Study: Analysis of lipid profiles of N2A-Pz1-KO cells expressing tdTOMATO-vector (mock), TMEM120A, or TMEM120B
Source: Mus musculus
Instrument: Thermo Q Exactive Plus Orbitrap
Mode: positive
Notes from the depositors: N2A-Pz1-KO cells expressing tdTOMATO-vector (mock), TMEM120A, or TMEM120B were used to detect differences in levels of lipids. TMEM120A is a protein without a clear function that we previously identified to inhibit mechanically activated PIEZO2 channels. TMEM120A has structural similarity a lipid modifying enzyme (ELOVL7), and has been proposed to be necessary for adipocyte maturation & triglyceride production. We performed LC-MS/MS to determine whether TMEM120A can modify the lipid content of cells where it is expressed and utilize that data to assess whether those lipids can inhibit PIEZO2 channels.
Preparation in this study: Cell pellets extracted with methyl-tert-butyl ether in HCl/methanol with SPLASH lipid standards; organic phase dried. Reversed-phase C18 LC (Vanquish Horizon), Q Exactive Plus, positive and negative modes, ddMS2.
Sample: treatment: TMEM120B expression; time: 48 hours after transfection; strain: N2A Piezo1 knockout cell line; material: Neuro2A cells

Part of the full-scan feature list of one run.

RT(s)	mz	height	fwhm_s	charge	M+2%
651	468.3444	3.4e6	12	1	-
652	534.3549	2.2e6	12	1	5
652	682.5009	1.3e6	11	-	-
660	346.2736	5.5e6	11	1	3
660	439.3388	2.8e6	13	1	-
660	351.2289	1.9e6	11	1	-
661	434.3836	2.1e6	14	1	4
661	417.3568	9.5e5	12	-	-
664	322.2736	3.4e6	11	1	2
665	327.2290	2.1e6	9	1	2
669	552.4019	1.5e6	12	1	5
672	339.2865	1.6e7	12	1	2
672	317.3046	1.3e7	11	1	2
672	334.3312	8.0e6	11	1	2
672	406.3522	9.0e5	12	-	-
672	655.5839	9.0e5	9	1	10
673	724.5113	1.5e6	16	1	-
675	348.2891	3.5e6	13	1	3
680	353.2445	1.0e6	16	-	-
681	578.4173	1.3e6	16	1	7
682	365.3019	5.3e6	12	-	-
682	306.2762	8.7e5	15	1	-
684	360.3466	5.6e6	11	1	3
684	343.3201	4.4e6	11	1	2
684	366.3052	1.3e6	12	1	-
684	310.3099	9.4e5	12	1	-
686	536.3705	4.3e6	13	1	5
686	341.3046	9.5e5	13	-	-
687	359.3151	3.5e6	11	1	3
687	376.3416	3.2e6	11	1	3
688	381.2969	3.7e6	12	1	3
688	437.2867	1.1e6	12	1	4
689	432.3314	3.7e6	11	1	3
692	357.3471	1.5e6	11	1	2
693	401.3409	8.7e5	15	-	-
695	327.2265	1.1e6	12	1	-
697	402.3572	8.7e5	13	-	-
698	371.3627	8.9e5	12	1	4
699	464.4303	1.2e6	11	1	-
699	467.3508	9.0e5	9	1	3
700	441.3543	1.0e7	12	1	4
700	436.3991	1.0e7	11	1	4
700	419.3724	6.5e6	10	1	-
702	350.3048	1.5e6	11	1	4
703	610.4070	9.6e5	14	1	8
706	479.3918	2.0e6	11	1	2
706	413.2656	1.7e6	11	1	-
706	436.3418	1.5e6	11	-	-
706	391.2836	1.2e7	11	1	3
707	478.3885	6.4e6	11	-	-
707	492.4040	4.3e6	11	1	6
708	736.5111	4.8e6	12	1	-
709	416.3728	1.9e6	11	1	3
710	371.3150	1.2e7	11	1	-
710	458.4197	4.6e6	12	1	-
710	393.2966	2.3e6	11	1	-
710	365.3021	8.7e5	12	-	-
711	388.3416	3.4e6	11	1	-
711	472.4355	3.1e6	11	1	5
712	325.3096	1.8e6	12	-	-
712	320.2919	1.4e6	10	-	-
714	678.9027	5.4e6	10	2	-
715	689.8935	8.8e5	8	2	-
716	341.3522	1.1e6	11	1	3
716	580.4330	8.4e5	12	1	-
719	762.5267	2.5e6	13	1	9
720	577.3632	1.6e6	11	-	-
720	1153.7192	1.1e6	10	1	25
721	360.2892	3.4e6	10	-	-
721	606.4484	1.5e6	13	1	7
721	711.6462	9.4e5	8	1	11
722	367.3175	1.5e7	11	1	2
722	345.3357	1.4e7	11	1	-
722	362.3622	1.2e7	11	1	2
722	390.3934	1.1e6	10	1	-
722	577.8649	9.6e5	10	2	-
722	361.2925	8.7e5	10	1	-
726	336.2892	5.0e6	10	1	2
727	319.2626	1.3e6	10	1	-
731	774.2797	1.6e6	36	1	-
731	540.4252	4.5e6	12	1	6
731	383.3988	2.6e6	12	1	3
731	400.3778	1.1e6	11	1	-
731	312.2892	9.9e5	11	1	-
733	338.3411	2.9e7	12	1	3
733	312.3255	2.9e6	10	1	3
733	722.5319	1.9e6	12	1	13
733	360.3230	8.4e6	10	1	3
734	675.6752	9.5e5	7	1	12
736	465.3179	2.3e6	9	1	-
737	460.3625	7.5e6	11	1	4
737	488.3938	1.1e6	11	-	-
738	362.3046	3.3e6	10	1	3
740	326.3412	1.1e6	12	1	-
743	734.4955	8.8e5	15	1	-
744	876.5582	1.4e6	10	1	-
745	692.9181	1.5e6	8	2	-
745	852.5581	1.3e6	15	1	15
745	575.5025	9.0e5	16	1	-
746	350.3022	1.9e6	9	1	-
746	765.5456	1.5e6	15	-	-
748	328.3204	1.6e7	10	1	2
748	764.5422	3.3e6	15	-	-
748	338.3047	1.4e6	18	-	-
748	520.4354	2.7e6	20	-	-
749	441.2968	1.6e6	23	1	-
749	506.4198	4.8e6	19	1	6
751	419.3148	1.2e7	21	1	4
751	902.5738	5.5e6	13	1	-
751	625.5180	1.7e6	13	1	13
751	907.5290	1.4e6	12	1	-
751	521.4388	9.8e5	19	-	-
752	675.5425	4.7e6	12	1	10
752	464.3727	1.5e6	22	-	-
752	882.5687	1.5e6	25	1	-
754	759.5862	2.5e6	11	1	10
754	570.5464	1.6e6	12	1	8
754	790.5578	8.9e5	15	1	-
755	780.5371	4.2e6	28	1	12
755	700.4875	1.8e6	10	1	7
756	678.5057	2.6e7	13	1	10
756	339.2888	2.2e6	16	1	3
756	353.3407	1.0e6	11	1	-
758	608.4640	4.6e6	13	1	7
759	792.5736	3.4e6	15	1	12
759	775.5471	2.2e6	14	1	-
759	797.5288	1.4e6	13	1	11
759	522.5965	9.1e5	13	-	-
759	757.5365	1.2e6	12	-	-
761	634.4796	1.0e6	13	1	9
762	878.5741	1.2e6	18	1	-
762	859.5293	8.9e5	8	1	-
763	854.5738	2.7e6	11	1	-
763	342.3360	3.4e6	10	1	-
764	364.3202	1.7e6	10	1	-
765	701.5580	1.1e7	14	1	-
765	726.5030	1.4e6	11	1	5
766	806.5528	1.6e6	23	1	-
766	750.5629	1.3e6	14	1	-
766	340.3567	1.8e6	16	1	-
767	863.5630	4.8e6	15	-	-
767	885.5450	2.4e6	12	1	-
767	749.5315	1.4e6	11	1	9
767	771.5132	8.9e5	9	1	-
767	784.5087	8.8e5	14	1	-
768	577.5182	4.2e6	14	1	9
768	880.5895	1.1e7	14	1	14
768	766.5579	5.9e6	14	1	12
768	864.5665	2.4e6	15	1	9
769	704.5212	3.5e7	13	1	-
769	689.5581	6.4e6	11	1	10
769	762.5266	9.2e6	15	1	11
769	603.5337	6.7e6	16	1	10
771	801.5965	1.5e6	12	1	-
771	627.5337	7.6e6	11	1	10
771	909.5445	2.6e6	12	1	-
771	778.5368	1.0e6	11	1	-
772	904.5894	1.9e7	12	1	-
772	887.5631	6.2e6	11	1	-
772	429.3720	6.5e6	11	1	-
772	706.9334	1.4e6	13	2	-
773	692.5215	2.9e6	16	1	11
774	354.3723	1.0e6	13	-	-
775	754.5369	3.1e6	10	1	12
775	732.5430	2.3e6	13	-	-
776	836.5420	7.1e6	13	1	-
776	568.4563	2.6e6	10	1	-
776	554.4407	1.4e6	11	1	8
776	788.5421	5.4e6	15	1	12
776	930.6052	1.2e6	12	1	-
777	730.5367	2.0e7	13	1	-
777	812.5421	2.4e6	12	1	16
777	664.5265	2.2e6	10	1	-
778	569.5606	7.3e6	11	1	9
779	808.5682	1.6e7	17	1	-
780	804.5524	1.0e6	11	1	-
780	538.5185	9.8e5	9	-	-
782	447.3460	4.0e6	10	1	5
782	718.5363	3.9e6	16	1	12
782	534.4509	1.2e6	8	1	7
782	550.6276	1.2e6	14	-	-
782	838.5577	5.7e6	14	1	-
783	725.5549	3.8e6	8	1	12
783	690.5425	1.7e6	15	1	-
784	703.5740	1.1e8	11	1	11
784	748.5470	1.2e6	13	1	-
784	810.5746	1.9e6	17	-	-
784	873.5834	1.0e6	11	-	-
786	629.5493	4.2e6	13	1	10
788	906.6048	8.2e6	13	1	-
788	889.5787	3.2e6	10	1	-
788	781.5557	2.1e6	15	1	6
788	706.5367	1.3e8	10	1	10
788	882.6049	7.0e6	12	1	15
788	728.5184	4.4e6	9	1	-
788	865.5783	3.7e6	12	1	16
788	814.5580	2.4e6	14	1	-
788	911.5605	1.1e6	13	1	-
789	605.5493	5.7e6	15	-	-
790	756.5523	5.0e6	18	1	13
790	766.5939	9.3e6	10	1	13
790	834.5838	3.6e6	18	1	-
791	738.6449	1.3e7	10	1	12
791	606.5527	2.5e6	13	1	-
791	742.5362	9.0e5	17	-	-
791	700.5715	1.7e6	10	1	12
792	744.5521	2.1e6	15	1	14
792	729.5896	3.8e6	11	1	-
793	636.4950	1.2e6	12	1	-
793	738.5048	9.4e5	15	1	-
794	790.5575	2.3e7	15	1	-
796	795.5920	2.7e6	21	-	-
796	840.5735	2.4e6	13	1	-
796	354.3722	2.0e6	11	-	-
796	706.5927	8.6e5	9	-	-
796	720.9497	1.5e6	9	2	-
797	632.5682	1.5e6	11	1	-
798	732.5526	2.3e8	13	1	12
798	743.5420	1.1e6	11	2	-
798	910.6269	8.4e5	11	-	-
799	754.5340	6.9e6	14	1	-
799	792.6093	5.7e6	13	1	12
799	705.5905	1.8e6	10	-	-
799	716.5575	1.1e6	21	-	-
799	908.6206	4.9e6	12	1	-
799	631.5649	3.3e6	12	-	-
799	891.5940	2.1e6	14	1	-
799	717.5896	1.5e6	12	1	-
801	749.2954	1.1e7	12	1	4
801	754.2508	3.8e6	13	1	5
802	732.2698	2.7e7	13	1	4
802	806.5675	6.8e6	15	1	-
802	794.5886	5.9e6	21	-	-
802	816.5732	3.1e6	13	1	-
802	536.5030	1.8e6	12	-	-
802	733.9564	1.6e6	11	-	-
802	792.3262	1.2e6	12	1	-
803	734.4581	1.1e6	11	2	-
804	759.5707	5.6e7	15	1	-
804	690.5058	3.7e6	13	1	10
804	784.5733	2.4e6	4	1	-
805	536.1646	2.4e6	10	1	-
805	721.5563	2.4e6	15	1	6
806	780.5499	4.3e6	15	-	-
806	714.5398	1.0e6	11	-	-
806	765.5237	1.8e6	10	1	4
807	819.6286	1.1e6	13	-	-
808	758.5677	1.2e8	15	-	-
808	782.5677	2.0e7	12	1	-
808	764.5204	3.4e6	11	-	-
808	766.5725	1.8e6	13	-	-
808	776.5783	1.6e6	13	1	-
808	753.6119	5.5e7	10	1	11
808	720.5531	5.4e6	15	-	-
808	752.6058	3.7e6	10	-	-
808	810.5893	3.5e6	9	-	-
808	761.5767	2.7e6	14	-	-
809	692.5576	3.7e7	10	1	12
809	716.5216	7.5e6	11	1	-
809	832.5834	5.2e6	11	1	-
809	741.5245	3.4e6	10	1	-
809	369.3508	3.0e6	11	1	5
809	818.6252	2.1e6	13	-	-
809	775.3107	8.3e5	7	-	-
810	775.5934	1.6e6	11	1	12
810	756.6211	1.2e6	9	-	-
810	820.6045	1.2e6	17	-	-
810	808.5834	2.2e7	11	1	-
810	746.5681	2.0e7	10	1	12
810	740.5211	7.4e6	10	-	-
810	742.5736	1.4e6	9	1	10
811	767.5761	8.7e5	13	-	-
811	862.6149	8.7e5	11	1	-
811	724.5264	9.3e5	8	1	-
812	836.5994	6.8e6	13	1	14
812	790.5366	3.6e6	9	1	15
812	660.3069	3.5e6	8	1	6
812	711.5656	1.3e6	8	1	-
812	802.3469	1.0e6	8	-	-
812	784.5833	3.4e7	11	1	13
812	368.3879	2.2e6	8	1	5
812	746.2846	1.5e6	7	1	-
813	718.5735	7.7e7	10	1	-
813	731.6051	1.4e7	9	1	12
813	834.5995	3.7e6	11	1	-
813	677.3336	1.5e6	8	-	-
813	766.5362	1.1e7	11	-	-
813	854.2442	1.5e6	6	-	-
814	772.5832	9.5e6	10	1	13
814	720.5797	8.4e6	9	1	-
815	832.2622	9.9e6	7	1	6
815	767.5396	5.1e6	11	1	-
815	740.5549	2.0e6	9	1	-
816	734.5681	1.2e8	10	1	11
816	794.6250	3.7e7	9	1	12
816	849.2888	4.5e6	7	1	6
816	756.5502	3.4e6	6	1	-
816	819.5922	1.3e6	11	-	-
817	816.6070	1.8e6	6	1	-
817	792.5882	2.9e6	10	1	-
817	818.5888	2.3e6	10	-	-
817	734.9651	1.9e6	6	2	-
818	706.5729	1.4e6	13	-	-
818	676.5262	1.5e6	10	1	12
819	743.5410	1.1e6	20	-	-
819	770.5941	1.0e6	5	1	-
820	744.5891	2.1e7	16	1	12
820	757.6211	2.1e6	10	1	17
820	771.5734	1.7e6	6	2	-
821	763.5923	1.0e7	12	1	-
821	538.5186	8.6e6	11	1	-
821	768.5879	7.9e6	11	1	-
822	820.6405	1.3e7	12	1	14
822	760.5836	4.4e8	12	1	13
822	520.5080	2.2e6	9	1	-
822	750.5433	1.7e6	11	1	14
822	844.6045	1.1e6	14	1	-
822	818.6049	8.7e5	10	-	-
823	742.5375	2.5e6	20	-	-
824	794.6038	6.3e6	13	1	15
824	847.6885	1.3e6	10	-	-
824	861.7035	2.5e6	9	1	18
825	760.3010	3.3e8	12	1	5
825	820.3574	1.1e7	12	1	-
825	726.5422	3.9e6	11	-	-
825	530.4770	1.2e6	9	-	-
826	777.3264	1.6e8	12	1	5
826	798.5981	1.0e6	14	1	-
826	732.5891	4.2e6	12	1	-
826	610.1830	2.5e6	10	1	41
827	719.5405	6.1e6	13	1	-
828	786.5985	2.0e8	14	1	13
828	718.5372	1.3e7	13	-	-
828	748.5849	2.8e6	15	1	-
828	846.6562	2.0e6	15	-	-
828	822.6195	1.4e6	18	1	-
828	805.3582	1.3e6	15	-	-
828	784.2888	1.2e6	12	-	-
828	780.3361	9.1e5	12	-	-
828	822.3629	8.9e5	12	-	-
829	782.2817	2.0e7	14	-	-
829	727.5459	1.9e6	12	-	-
830	810.5991	1.2e7	16	1	-
830	887.7190	1.3e6	9	-	-
830	847.6592	1.0e6	13	-	-
831	783.2850	6.5e6	14	-	-
831	702.5425	1.4e6	12	1	-
832	556.4928	1.1e6	11	1	-
832	798.2549	8.9e5	15	-	-
832	720.5890	6.8e7	11	1	-
832	792.5517	1.0e7	11	1	11
832	836.6149	4.9e6	12	-	-
832	788.3309	1.9e6	11	-	-
832	758.6052	1.8e6	13	1	-
833	768.5522	2.3e7	11	-	-
833	744.5532	1.9e7	13	1	-
833	774.5991	1.3e7	12	1	13
833	770.6045	7.5e6	16	1	16
834	752.5580	2.8e6	14	1	14
834	742.5717	1.6e6	11	1	-
835	837.6185	2.3e6	12	-	-
835	769.5555	1.1e7	11	1	-
836	540.5344	1.0e6	7	1	-
837	800.6144	5.4e6	13	1	16
837	882.2754	3.4e6	9	-	-
837	582.5084	1.0e6	11	-	-
838	746.6048	2.2e8	12	1	13
838	860.2934	4.5e7	10	1	6
838	877.3201	2.6e7	10	1	6
838	537.5346	1.0e6	9	-	-
838	794.5680	6.4e6	12	1	16
839	812.6149	1.4e7	15	1	-
839	525.5346	7.8e6	8	-	-
839	759.6361	7.3e6	10	1	-
839	728.5580	2.4e6	12	1	12
839	920.3510	1.7e6	8	-	-
839	883.2789	1.3e6	8	-	-
839	847.6235	9.5e5	17	-	-
840	820.6198	1.3e6	20	1	-
840	762.5994	3.2e7	11	1	13
840	526.5381	2.7e6	9	-	-
841	772.6199	5.6e7	13	1	-
841	822.6562	1.1e7	12	1	14
841	775.6293	1.4e6	13	1	-
841	761.6421	9.9e5	9	-	-
841	704.5577	1.1e7	12	1	10
842	846.6202	1.9e6	17	-	-
844	785.6519	4.3e6	12	1	14
844	734.6047	1.8e6	11	1	14
845	796.6194	5.6e6	15	1	-
845	778.5734	1.4e6	13	-	-
845	311.3301	1.1e6	7	-	-
845	788.6148	2.4e8	13	1	13
845	663.4525	3.7e7	11	1	11
845	764.5728	1.9e7	12	1	15
845	750.5571	1.3e7	12	1	-
845	680.4790	9.9e6	11	1	-
846	848.6721	3.2e6	13	1	19
846	838.6309	2.5e6	15	1	-
846	812.6700	2.2e6	13	-	-
